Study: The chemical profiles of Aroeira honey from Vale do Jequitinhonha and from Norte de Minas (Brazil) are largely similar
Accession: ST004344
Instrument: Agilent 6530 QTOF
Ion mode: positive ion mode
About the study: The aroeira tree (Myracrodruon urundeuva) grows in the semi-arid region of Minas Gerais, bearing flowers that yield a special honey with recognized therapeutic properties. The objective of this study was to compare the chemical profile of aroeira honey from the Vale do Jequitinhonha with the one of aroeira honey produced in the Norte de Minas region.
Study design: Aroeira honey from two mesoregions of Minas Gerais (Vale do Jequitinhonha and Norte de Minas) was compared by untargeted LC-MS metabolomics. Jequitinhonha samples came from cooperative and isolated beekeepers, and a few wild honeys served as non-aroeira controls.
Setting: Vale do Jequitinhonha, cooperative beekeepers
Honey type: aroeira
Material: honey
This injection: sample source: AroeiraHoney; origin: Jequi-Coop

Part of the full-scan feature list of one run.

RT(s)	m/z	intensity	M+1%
70	105.935	2.4e3	-
70	165.903	2.1e3	-
70	252.830	2.0e3	-
70	315.160	1.2e3	-
71	161.060	3.6e3	-
71	331.319	1.5e3	-
71	195.913	1.3e3	-
71	203.053	3.7e3	-
71	179.070	2.3e3	-
71	149.906	1.3e3	-
71	167.916	1.0e3	-
72	392.289	1.8e3	-
72	113.059	1.0e3	-
73	122.968	1.2e3	-
73	167.034	2.7e3	-
73	273.184	2.1e3	-
73	371.316	2.0e3	-
73	263.236	1.3e3	-
73	152.979	1.1e3	-
73	124.039	9.9e2	-
74	129.054	1.8e3	-
74	273.221	1.2e3	-
74	151.030	1.1e3	-
74	110.008	1.1e3	-
74	232.134	2.0e3	-
74	419.316	1.9e3	-
74	115.038	1.4e3	-
74	244.942	1.3e3	-
74	382.149	1.2e3	-
74	135.079	1.0e3	-
76	127.039	2.5e3	-
76	240.942	2.2e3	-
76	338.343	1.2e3	-
76	106.972	1.1e3	-
77	111.045	2.0e3	-
77	100.958	1.5e3	-
77	241.944	2.0e3	-
78	381.145	3.9e3	-
78	392.291	1.6e3	-
78	441.801	1.2e3	-
81	392.287	1.9e3	-
82	198.929	1.1e3	-
82	142.905	1.1e3	-
83	419.316	2.1e3	-
84	382.148	1.2e3	-
85	122.966	2.1e3	-
85	109.944	2.1e3	-
85	315.155	1.9e3	-
85	109.101	1.7e3	-
85	133.064	1.5e3	-
85	105.034	1.2e3	-
85	353.302	1.1e3	-
85	223.097	1.0e3	-
85	137.132	9.8e2	-
85	297.240	2.2e3	-
85	329.171	1.9e3	-
85	113.061	1.5e3	-
85	255.267	1.4e3	-
85	216.121	1.0e3	-
86	118.086	2.6e3	-
86	213.185	1.3e3	-
86	273.220	1.1e3	-
86	331.321	1.2e3	-
86	121.101	1.1e3	-
87	193.931	1.1e3	-
87	175.920	1.1e3	-
88	134.942	9.8e2	-
89	240.942	2.5e3	-
90	152.980	1.4e3	-
90	234.148	1.0e3	-
92	165.904	1.0e3	-
92	102.946	1.2e3	-
93	109.029	3.4e3	-
94	125.928	1.2e3	-
94	149.063	2.0e3	-
94	109.944	1.8e3	-
94	285.221	9.8e2	-
95	273.224	1.0e3	-
95	244.943	1.5e3	-
95	141.001	1.1e3	-
95	331.320	1.1e3	-
96	100.958	1.7e3	-
97	105.070	9.8e2	-
97	154.976	1.0e3	-
98	110.071	2.1e3	-
98	127.073	1.2e3	-
98	138.964	3.3e3	-
98	114.067	9.9e2	-
99	152.903	2.2e3	-
99	140.958	2.0e3	-
100	110.975	1.2e3	-
101	122.967	2.1e3	-
104	109.944	1.9e3	-
104	198.932	1.2e3	-
105	125.927	1.5e3	-
105	371.314	1.3e3	26
105	235.167	1.1e3	-
105	122.097	3.7e3	-
105	279.159	2.9e3	-
105	109.942	1.6e3	-
